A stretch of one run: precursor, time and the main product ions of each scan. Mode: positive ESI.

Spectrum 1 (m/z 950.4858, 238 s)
major [>20%]: 950.497
minor [<20%]: 796.416 796.480

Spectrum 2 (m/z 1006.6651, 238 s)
major [>20%]: 1006.666
minor [<20%]: 502.503 520.506

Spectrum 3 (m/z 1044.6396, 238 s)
major [>20%]: 1006.680 1006.715

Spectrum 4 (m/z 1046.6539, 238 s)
major [>20%]: 1046.665
minor [<20%]: 1044.657 1043.372 1043.426 1044.616 1043.444 1044.684 1044.720

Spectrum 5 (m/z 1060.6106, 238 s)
major [>20%]: 1060.618 1046.683
minor [<20%]: 1046.638 1046.711 1046.738

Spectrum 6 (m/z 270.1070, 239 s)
major [>20%]: 57.073 138.051 150.047 207.075 46.067 71.083 97.062 137.040 137.048 137.064 153.061

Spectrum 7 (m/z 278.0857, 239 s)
major [>20%]: 40.960 46.064 86.065 143.029 215.040 232.134

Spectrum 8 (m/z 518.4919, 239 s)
major [>20%]: 262.256 262.245 250.249 413.202 280.262 431.192

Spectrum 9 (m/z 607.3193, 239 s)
major [>20%]: 155.005 155.016 291.269 365.292 365.308 121.103 273.258 317.058 317.083 607.320
minor [<20%]: 135.114 137.127 175.154 243.020 264.265 273.270 317.068 453.297

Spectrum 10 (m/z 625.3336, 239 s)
major [>20%]: 365.300 184.080
minor [<20%]: 291.267 107.088 155.014 185.080 273.246 317.063 366.297 415.264 589.360 590.312 625.341

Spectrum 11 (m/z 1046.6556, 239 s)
major [>20%]: 1043.385 365.306 1043.344 1043.449

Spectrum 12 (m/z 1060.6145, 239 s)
major [>20%]: 1060.614 1046.729 1046.697
minor [<20%]: 1046.638 1046.597

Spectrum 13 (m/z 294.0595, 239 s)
major [>20%]: 104.056 105.054 44.047 46.062 56.048 86.056 44.053 76.021 84.041 85.043 122.024 122.030 130.059 147.040 148.054 164.029 168.089 183.079

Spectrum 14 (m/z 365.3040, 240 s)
major [>20%]: 67.055 81.065 81.073 95.080 95.089 365.300 55.054 58.066 69.066 79.052 83.082 91.056 93.060 97.098 119.084 121.102 133.102 147.104

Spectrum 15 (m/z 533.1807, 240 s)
major [>20%]: 278.088

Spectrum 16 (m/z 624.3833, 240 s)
major [>20%]: 184.076 624.386 364.286 278.088 363.291 444.283
minor [<20%]: 104.103 155.005 184.090 291.255 317.068 336.073 346.279 364.262 365.284 444.221 444.239 518.025

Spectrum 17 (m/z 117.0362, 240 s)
major [>20%]: 71.067

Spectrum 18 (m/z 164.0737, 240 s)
major [>20%]: 58.991 61.008 92.051

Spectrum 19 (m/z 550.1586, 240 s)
major [>20%]: 550.155 253.134 216.067 329.087 331.122
minor [<20%]: 207.032 294.063 295.010 329.103 331.089 357.075 375.082 375.112

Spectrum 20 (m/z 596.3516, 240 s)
major [>20%]: 184.080 596.347 354.324
minor [<20%]: 282.057 283.023 284.031 537.154 538.099

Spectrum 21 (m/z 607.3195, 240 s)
major [>20%]: 155.005 365.297 273.272 291.262 453.330 589.312 607.316 155.019 179.177 273.249 299.043 317.063 353.058 445.255 549.015

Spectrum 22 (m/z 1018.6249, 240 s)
major [>20%]: 1018.610
minor [<20%]: 1015.375

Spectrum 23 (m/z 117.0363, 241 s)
major [>20%]: 43.018

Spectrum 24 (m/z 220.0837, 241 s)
major [>20%]: 157.076 130.062 185.075 203.076
minor [<20%]: 145.076 174.101 158.085 167.063 177.073 178.071 72.080 84.041 130.044 131.059 132.062 132.078 146.080 159.080

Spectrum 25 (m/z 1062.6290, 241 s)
major [>20%]: 1062.614
minor [<20%]: 341.292 341.318 155.009 421.253

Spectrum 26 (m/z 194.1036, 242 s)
major [>20%]: 124.053 135.092 149.045 122.058 124.044 135.033 148.033 158.077

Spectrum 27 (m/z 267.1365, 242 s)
major [>20%]: 46.065 163.042
minor [<20%]: 91.023 117.038 144.064 84.044 98.983 101.060 130.043 130.054 138.048 152.076

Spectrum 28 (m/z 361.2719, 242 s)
major [>20%]: 67.055 86.909 91.055 95.091 129.058 133.101 171.112 194.096 203.176 55.019 55.052 70.063 79.053 81.070 116.051 119.080 128.067 129.096

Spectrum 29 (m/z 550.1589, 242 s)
major [>20%]: 550.155 375.101
minor [<20%]: 329.103 331.102 253.123 313.112 548.472 184.067 194.022 198.049 216.051 216.065 221.091 269.118 331.115 331.122 357.101 371.114

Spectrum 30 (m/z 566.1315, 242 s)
major [>20%]: 566.140 342.300 435.225
minor [<20%]: 304.128 322.142 341.297 345.056 347.069 391.077 86.100 136.069 155.000 156.004 156.016 310.949 334.144 345.038 407.225

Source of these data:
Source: Homo sapiens
MS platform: ABI Sciex 6600 TripleTOF
This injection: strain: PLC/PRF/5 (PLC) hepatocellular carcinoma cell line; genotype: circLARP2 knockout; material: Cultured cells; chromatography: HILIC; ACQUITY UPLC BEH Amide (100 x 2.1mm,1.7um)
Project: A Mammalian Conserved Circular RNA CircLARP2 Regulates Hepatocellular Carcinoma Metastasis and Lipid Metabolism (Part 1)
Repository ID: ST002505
